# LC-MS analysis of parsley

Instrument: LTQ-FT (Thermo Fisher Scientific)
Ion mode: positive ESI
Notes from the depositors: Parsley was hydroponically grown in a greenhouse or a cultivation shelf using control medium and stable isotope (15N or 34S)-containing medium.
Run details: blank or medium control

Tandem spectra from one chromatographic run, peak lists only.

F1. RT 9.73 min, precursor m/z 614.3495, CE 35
494.734;184
542.188;223
568.221;918
574.018;203
575.126;169
577.905;260
595.818;999
596.659;588
597.384;164
599.371;165

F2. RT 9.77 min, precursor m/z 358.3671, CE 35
106.051;39
312.337;42
340.392;999

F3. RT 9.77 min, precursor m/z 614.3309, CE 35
300.167;352
465.537;267
508.602;298
543.880;451
565.963;293
573.043;312
595.452;999
597.415;285
602.488;299
610.168;835

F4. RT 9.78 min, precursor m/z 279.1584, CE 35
149.045;189
167.000;62
204.819;999
233.108;25
237.894;75
251.048;28
261.049;138

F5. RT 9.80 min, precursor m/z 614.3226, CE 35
288.236;506
345.039;148
469.188;156
490.838;199
499.989;182
521.338;336
568.041;240
595.755;484
596.504;999
604.907;173

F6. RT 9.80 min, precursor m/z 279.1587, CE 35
149.002;305
166.905;83
204.877;999
235.052;32
237.210;45
237.943;99
261.096;110

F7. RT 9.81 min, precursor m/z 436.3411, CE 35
149.062;46
310.376;52
348.404;64
390.458;360
391.099;999
394.849;115
399.923;76
415.293;86
417.219;59
418.342;191

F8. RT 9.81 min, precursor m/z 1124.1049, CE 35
613.472;118
767.861;168
778.949;606
891.324;186
990.009;173
992.120;999
1106.670;519

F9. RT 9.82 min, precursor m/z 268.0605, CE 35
162.104;45
183.850;27
212.181;999
224.206;63
225.183;34
227.000;130
240.052;26
250.103;310
252.135;71
253.168;45

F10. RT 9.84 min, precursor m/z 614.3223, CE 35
316.278;433
427.224;353
488.963;311
522.376;225
567.765;278
569.372;220
573.945;662
585.980;298
595.876;999
597.183;314

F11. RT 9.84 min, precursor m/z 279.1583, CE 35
149.020;224
167.052;60
204.233;86
204.971;999
236.222;32
237.223;21
237.959;79
261.130;140

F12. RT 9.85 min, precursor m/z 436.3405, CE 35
167.088;27
242.242;26
304.194;24
389.726;43
391.055;999
394.796;84
416.158;21
418.148;245
419.300;62
427.724;28

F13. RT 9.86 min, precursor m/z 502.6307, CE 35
355.965;170
372.161;433
414.437;184
456.309;999
457.218;554
460.808;200
462.876;151
483.706;490
485.137;912
487.445;209

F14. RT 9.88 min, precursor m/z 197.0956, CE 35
104.952;999
119.006;322
179.075;43

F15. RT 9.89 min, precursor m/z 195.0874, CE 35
88.933;43
109.944;32
123.955;55
133.000;44
138.059;999
151.125;54
163.025;26
167.099;32
176.200;27
176.897;591

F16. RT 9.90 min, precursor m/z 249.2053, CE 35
115.081;332
172.906;999
175.137;175
193.063;122
203.100;110
205.050;159
208.067;116
208.947;123
221.138;194
231.147;696

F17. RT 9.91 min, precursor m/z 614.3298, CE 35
290.894;462
533.168;343
554.875;242
570.468;739
578.166;368
595.676;812
596.306;999
599.017;259
607.379;707
612.160;393

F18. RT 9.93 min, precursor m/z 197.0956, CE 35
104.930;999
119.002;347
179.119;31

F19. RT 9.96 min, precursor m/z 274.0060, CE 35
185.031;191
203.224;273
230.200;256
231.271;172
233.014;704
246.210;224
250.932;271
255.275;492
255.983;999
256.830;180

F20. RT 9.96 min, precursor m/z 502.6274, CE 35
212.165;311
212.983;254
324.238;261
364.383;408
425.030;398
455.707;408
459.930;269
465.999;311
475.007;999
485.330;586

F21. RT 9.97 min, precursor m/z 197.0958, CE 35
104.937;999
118.984;331
178.937;40

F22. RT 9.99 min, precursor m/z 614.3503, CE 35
404.290;551
506.816;579
535.563;411
551.251;761
552.723;390
568.025;632
578.907;422
593.666;422
596.022;999
597.475;779

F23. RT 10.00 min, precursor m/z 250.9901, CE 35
137.035;111
174.978;246
180.120;111
204.972;107
209.004;319
210.053;466
223.106;121
227.981;138
232.949;999
235.054;157

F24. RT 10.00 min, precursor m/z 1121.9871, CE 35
566.138;44
666.250;88
678.118;74
766.081;57
778.364;100
790.208;88
878.138;230
890.104;346
990.219;999
991.236;220

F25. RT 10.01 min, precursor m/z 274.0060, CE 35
149.069;156
201.175;135
215.136;254
217.108;216
228.120;140
229.277;179
233.071;543
246.074;226
255.233;999
256.210;961

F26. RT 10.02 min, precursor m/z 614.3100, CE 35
421.752;468
451.767;514
484.161;307
509.029;299
523.610;222
525.970;239
531.791;263
577.401;253
596.216;999
597.129;505

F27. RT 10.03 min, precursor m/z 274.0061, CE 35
149.130;230
163.157;250
174.963;318
217.190;248
227.940;246
231.128;261
233.074;999
256.235;877
259.040;303
262.989;308

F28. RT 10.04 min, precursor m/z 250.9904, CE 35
136.118;115
174.923;142
207.021;96
208.975;420
209.998;478
222.930;149
227.009;118
228.043;97
232.990;999
235.022;83

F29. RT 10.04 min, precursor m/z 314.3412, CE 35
187.089;99
191.177;188
201.249;175
233.912;111
250.998;241
268.233;999
269.053;97
282.199;146
291.791;248
297.181;458

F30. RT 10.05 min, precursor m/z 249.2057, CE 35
116.900;109
143.934;59
173.007;999
189.151;59
193.179;121
203.061;145
205.104;57
207.820;241
221.056;173
231.091;660

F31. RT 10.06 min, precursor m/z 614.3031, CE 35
241.167;352
297.100;138
373.204;204
532.984;468
543.303;150
567.698;627
572.800;370
576.767;168
595.538;999
596.457;564

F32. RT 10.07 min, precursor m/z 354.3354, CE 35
267.046;27
313.007;37
326.403;999
336.118;28

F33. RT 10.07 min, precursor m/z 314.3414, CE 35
268.066;30
273.169;79
296.341;999

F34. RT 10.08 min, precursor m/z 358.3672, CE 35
102.064;423
106.021;999
173.135;86
279.078;113
296.321;911
313.712;506
316.257;198
317.871;656
331.330;138
336.118;132

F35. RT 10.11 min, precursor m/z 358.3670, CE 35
106.111;47
340.391;999
341.425;132

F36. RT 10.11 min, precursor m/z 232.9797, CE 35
176.974;33
191.835;999
194.815;31
209.809;190
215.029;31
218.031;140

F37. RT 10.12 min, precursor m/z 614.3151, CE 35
243.197;84
359.396;79
568.087;233
572.800;340
585.500;80
593.890;229
595.644;999
596.375;443
597.475;405
600.031;120

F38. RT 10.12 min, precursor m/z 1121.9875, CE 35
666.339;39
766.100;58
778.240;137
790.209;37
878.181;257
879.146;94
890.232;200
970.333;41
990.095;999
991.193;144

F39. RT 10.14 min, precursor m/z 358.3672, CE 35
106.129;31
340.420;999

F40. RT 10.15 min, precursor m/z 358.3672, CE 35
102.037;579
106.049;815
289.349;223
297.356;743
298.291;195
303.183;176
313.297;447
318.009;999
322.346;246
342.417;758

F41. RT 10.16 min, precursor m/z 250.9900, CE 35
117.037;81
135.970;155
175.019;207
180.194;164
208.996;408
210.004;439
223.136;108
227.893;126
233.030;999
235.051;93

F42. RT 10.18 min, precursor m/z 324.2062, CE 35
212.150;34
268.167;999

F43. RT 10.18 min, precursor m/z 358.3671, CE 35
102.004;163
106.017;238
281.866;93
298.124;91
312.316;346
315.337;107
316.927;231
329.297;102
339.812;999
341.362;957

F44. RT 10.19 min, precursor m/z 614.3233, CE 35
265.280;699
287.219;781
479.373;418
508.229;598
544.924;602
583.685;514
585.832;649
591.554;438
596.051;999
596.916;826

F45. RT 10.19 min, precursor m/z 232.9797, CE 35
176.915;40
191.811;999
194.912;32
209.828;197
215.134;48
217.915;134

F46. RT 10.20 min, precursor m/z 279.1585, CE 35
148.948;194
166.998;36
200.939;25
204.890;999
235.126;20
243.173;32
261.066;125

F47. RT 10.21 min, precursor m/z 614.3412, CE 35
252.161;382
369.100;618
462.410;447
465.501;648
539.363;547
567.375;939
594.573;477
595.921;999
597.072;690
597.898;701

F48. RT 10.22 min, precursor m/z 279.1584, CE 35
149.041;246
166.949;76
201.086;28
204.887;999
221.108;29
234.977;38
237.853;183
261.219;134

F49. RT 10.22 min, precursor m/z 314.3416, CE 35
272.895;59
286.314;673
296.341;999

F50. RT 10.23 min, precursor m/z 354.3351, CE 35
267.084;625
290.951;229
298.285;336
307.935;549
309.366;527
312.849;999
330.945;340
335.791;314
337.026;249
339.059;542

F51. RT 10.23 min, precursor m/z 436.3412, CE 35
149.060;47
391.030;999
395.025;63
395.793;23
403.003;48
407.221;27
417.157;28
418.353;99
419.254;24

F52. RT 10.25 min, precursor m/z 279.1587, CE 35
148.993;198
166.959;73
204.806;999
237.161;32
237.947;107
243.036;25
251.152;21
261.189;196

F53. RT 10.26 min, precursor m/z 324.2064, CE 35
212.082;36
268.136;790
269.164;999
307.019;48

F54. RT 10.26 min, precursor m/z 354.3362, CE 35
267.081;388
308.364;561
309.707;256
312.877;722
319.089;310
331.147;206
336.074;999
337.049;562
339.012;694
345.002;237

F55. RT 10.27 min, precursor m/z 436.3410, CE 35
259.947;57
325.387;51
391.042;999
393.708;46
394.996;75
395.744;58
408.156;60
412.691;54
413.754;56
418.052;284

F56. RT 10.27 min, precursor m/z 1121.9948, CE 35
566.209;61
666.385;89
778.043;112
790.285;113
878.034;316
879.035;73
890.170;409
970.093;78
990.267;999
991.245;86

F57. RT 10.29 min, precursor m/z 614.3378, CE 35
313.352;287
352.427;366
358.212;270
369.365;999
437.918;501
463.117;271
572.607;215
578.661;536
595.812;460
596.582;451

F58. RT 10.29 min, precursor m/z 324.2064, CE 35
212.065;30
268.180;861
269.194;999
307.073;47

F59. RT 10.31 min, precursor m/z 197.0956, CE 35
104.928;999
118.955;359
179.042;56

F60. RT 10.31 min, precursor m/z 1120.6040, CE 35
746.455;999
877.699;769
890.011;186
990.167;301
1076.684;943

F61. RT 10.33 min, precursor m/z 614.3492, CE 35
374.429;100
459.237;140
463.971;130
488.914;110
520.702;202
555.108;115
566.933;178
586.924;122
596.011;999
597.013;414

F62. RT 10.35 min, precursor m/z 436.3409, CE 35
148.867;62
215.018;27
279.084;27
355.290;20
391.016;999
394.989;52
407.099;25
418.504;112

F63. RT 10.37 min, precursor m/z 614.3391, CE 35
220.924;384
242.828;221
267.205;518
417.920;258
551.425;216
572.809;260
578.094;999
595.468;599
596.083;617
597.113;334

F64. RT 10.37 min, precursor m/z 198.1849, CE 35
69.035;417
81.027;417
83.075;850
94.979;457
97.069;818
104.980;999
106.041;834
106.998;693
121.101;556
180.079;619

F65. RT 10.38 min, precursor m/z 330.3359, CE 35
102.028;64
106.105;74
288.966;34
312.356;999
313.219;66

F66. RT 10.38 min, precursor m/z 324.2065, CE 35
212.185;38
213.188;30
268.166;999
269.173;949
283.930;26
307.113;46

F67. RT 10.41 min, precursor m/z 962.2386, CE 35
389.255;691
496.769;999
654.639;980
872.054;516
926.973;977

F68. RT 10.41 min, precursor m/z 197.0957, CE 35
104.928;999
118.950;343
179.020;50

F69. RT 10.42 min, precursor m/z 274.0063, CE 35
163.190;110
217.272;121
232.228;162
232.959;621
241.763;117
246.095;248
247.279;130
251.024;170
255.284;572
256.095;999

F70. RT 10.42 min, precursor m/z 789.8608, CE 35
355.291;188
500.094;124
633.709;491
696.237;440
734.763;999
745.752;393
753.975;432
771.938;563

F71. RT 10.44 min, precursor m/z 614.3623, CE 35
347.878;459
509.437;377
527.822;659
548.082;442
567.480;347
568.114;970
572.892;375
595.609;999
596.605;838
597.413;707

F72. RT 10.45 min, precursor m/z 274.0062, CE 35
147.052;127
163.092;216
217.144;205
232.833;897
246.753;178
250.977;173
253.034;171
255.291;999
256.212;438
257.017;145

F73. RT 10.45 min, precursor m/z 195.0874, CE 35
88.989;36
110.119;42
124.112;67
133.053;40
138.006;999
151.146;53
162.985;40
165.070;30
167.020;51
176.880;550

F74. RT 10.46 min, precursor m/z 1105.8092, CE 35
1060.647;885
1067.990;502
1069.708;999

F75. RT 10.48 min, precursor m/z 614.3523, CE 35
248.905;274
374.212;134
415.250;273
487.489;180
567.924;212
568.936;525
572.885;276
595.835;999
596.617;283
597.299;611

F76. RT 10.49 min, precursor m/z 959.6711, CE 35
589.379;161
856.025;461
913.978;372
923.304;517
940.128;226
941.433;999

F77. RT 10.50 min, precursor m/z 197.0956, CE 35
104.953;999
118.976;338
155.813;21
179.009;43

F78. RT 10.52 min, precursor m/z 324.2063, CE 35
212.175;32
268.164;999

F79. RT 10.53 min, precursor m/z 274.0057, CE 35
161.118;116
191.045;157
217.032;119
228.113;194
233.007;999
245.063;123
246.158;200
251.139;116
256.139;382
259.228;105

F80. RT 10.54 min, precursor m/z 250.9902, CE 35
116.883;151
136.067;130
174.971;273
208.834;563
210.038;592
223.165;156
226.977;129
227.810;139
233.071;999
234.834;272

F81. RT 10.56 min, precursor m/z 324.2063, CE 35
212.145;36
268.174;999

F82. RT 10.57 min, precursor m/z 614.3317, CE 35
223.246;191
437.101;153
537.621;191
541.447;191
559.904;290
568.164;664
575.945;292
590.218;297
595.691;166
596.347;999

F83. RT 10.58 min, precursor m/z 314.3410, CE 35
253.867;30
268.000;36
268.832;29
272.858;67
296.344;999

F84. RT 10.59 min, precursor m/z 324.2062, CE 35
212.081;30
268.179;999

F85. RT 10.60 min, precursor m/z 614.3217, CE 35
302.133;159
303.285;148
552.022;449
567.863;999
571.383;310
573.204;160
578.867;220
592.002;157
595.580;690
596.554;403

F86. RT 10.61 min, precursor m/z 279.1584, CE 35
149.058;215
167.035;64
204.895;999
233.128;34
237.143;28
237.855;125
251.080;41
261.111;160

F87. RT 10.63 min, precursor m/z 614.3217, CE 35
211.109;541
461.741;594
525.732;952
528.853;603
551.632;963
567.417;550
577.883;798
579.072;670
593.021;825
595.981;999

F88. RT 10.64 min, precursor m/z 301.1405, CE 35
165.141;194
215.129;209
231.009;216
241.171;258
255.265;510
259.164;566
260.068;626
272.285;182
273.127;308
283.290;999

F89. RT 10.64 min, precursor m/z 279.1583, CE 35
148.949;285
166.961;71
204.843;999
233.153;22
235.012;21
237.258;36
237.917;136
251.044;31
261.082;162

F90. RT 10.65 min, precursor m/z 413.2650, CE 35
145.143;64
170.985;69
189.194;73
213.153;64
241.245;66
245.270;108
255.282;66
301.245;818
339.249;93
395.308;999

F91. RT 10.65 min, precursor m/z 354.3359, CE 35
267.129;363
285.000;122
308.093;585
309.051;138
310.234;219
311.208;251
312.913;882
336.342;999
337.364;375
338.936;220

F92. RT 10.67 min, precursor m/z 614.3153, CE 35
416.918;163
460.832;266
477.318;199
529.196;161
557.068;493
567.911;794
572.845;550
595.936;999
597.306;674
605.597;179

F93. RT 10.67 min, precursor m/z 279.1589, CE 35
149.034;265
167.046;89
201.024;28
204.822;999
223.229;22
233.292;34
237.991;136
250.880;21
261.077;133

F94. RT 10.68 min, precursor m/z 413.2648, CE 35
189.092;168
241.299;188
255.176;254
273.222;89
296.798;86
301.279;999
371.777;117
385.255;69
394.940;472
397.953;81

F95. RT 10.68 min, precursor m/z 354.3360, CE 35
267.030;620
308.056;749
310.131;406
311.247;362
312.255;619
313.047;999
330.888;352
336.148;851
337.106;499
339.087;490

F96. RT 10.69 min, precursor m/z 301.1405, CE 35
187.014;272
213.219;327
223.230;276
245.215;322
255.180;764
259.158;530
259.859;567
272.010;267
272.985;437
283.264;999

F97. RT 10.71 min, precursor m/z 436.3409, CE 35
331.700;23
364.832;31
390.952;999
394.800;81
417.421;35
418.090;72
419.201;58

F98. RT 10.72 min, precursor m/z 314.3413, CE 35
111.126;205
197.224;173
243.024;260
268.121;602
269.878;292
272.907;999
273.886;136
281.812;113
291.930;156
298.116;153

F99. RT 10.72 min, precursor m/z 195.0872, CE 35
110.033;31
123.926;56
133.137;34
138.077;999
149.063;34
150.891;67
151.996;32
163.010;33
165.196;37
177.029;595

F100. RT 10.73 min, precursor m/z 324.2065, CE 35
212.146;35
213.072;23
268.166;581
269.245;999
283.934;23
307.364;21

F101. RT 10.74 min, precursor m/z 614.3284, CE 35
221.086;327
358.166;373
371.245;437
439.745;363
441.874;347
459.291;383
487.673;418
560.428;287
570.965;381
595.784;999

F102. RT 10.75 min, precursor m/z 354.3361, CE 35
267.111;257
295.133;155
308.047;359
309.329;115
311.065;119
312.882;197
336.083;999
337.033;186
338.211;188
339.156;178

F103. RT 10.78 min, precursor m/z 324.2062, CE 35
212.023;39
213.106;29
268.150;842
269.143;999
307.067;35

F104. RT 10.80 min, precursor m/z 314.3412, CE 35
267.975;63
273.311;27
286.353;551
296.364;999
297.169;36

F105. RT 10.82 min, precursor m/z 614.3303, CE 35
309.335;338
319.143;263
361.386;554
521.416;248
557.526;275
567.830;495
595.261;410
596.047;961
597.076;999
599.077;368

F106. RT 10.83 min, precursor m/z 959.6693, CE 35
696.160;666
723.467;657
882.669;176
912.918;999
920.173;437
941.196;336
943.792;416

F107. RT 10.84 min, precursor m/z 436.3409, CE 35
149.043;45
293.192;26
390.365;33
391.076;999
394.979;125
399.958;52
408.878;24
412.683;60
417.919;180
419.161;120

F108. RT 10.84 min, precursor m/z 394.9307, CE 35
123.135;286
135.014;355
255.120;291
265.121;324
310.988;388
339.033;374
349.179;599
354.015;999
376.300;736
377.105;991

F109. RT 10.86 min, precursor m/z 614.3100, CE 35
175.032;262
394.244;626
453.344;255
557.068;633
567.974;659
577.319;339
595.859;999
596.979;453
599.359;718
609.131;397

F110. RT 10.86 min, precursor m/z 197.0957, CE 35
104.938;999
119.028;331
178.964;48

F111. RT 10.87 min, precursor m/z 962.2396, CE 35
334.270;436
826.845;286
935.801;999

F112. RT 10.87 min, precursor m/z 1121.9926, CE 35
678.255;62
766.161;56
778.017;109
790.143;84
878.210;237
879.257;33
890.190;382
890.946;47
969.811;42
990.171;999

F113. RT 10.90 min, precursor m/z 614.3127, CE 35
328.858;549
470.089;576
539.230;327
553.131;318
568.176;911
569.442;555
572.808;533
580.883;495
596.115;999
597.293;695

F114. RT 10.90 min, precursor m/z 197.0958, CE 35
104.949;999
118.927;355
179.075;47

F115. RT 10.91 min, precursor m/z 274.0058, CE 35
203.084;262
217.140;172
231.080;292
232.997;637
246.234;222
250.974;711
255.191;909
256.167;999
257.096;233
259.086;166

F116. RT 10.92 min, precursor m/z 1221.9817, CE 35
666.190;43
866.158;38
878.107;170
890.239;228
958.107;40
978.196;102
990.257;391
991.707;31
1090.124;999
1091.121;43

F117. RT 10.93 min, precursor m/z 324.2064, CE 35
212.138;31
268.160;999

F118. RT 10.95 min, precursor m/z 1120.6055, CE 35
878.836;315
1084.684;590
1102.687;999
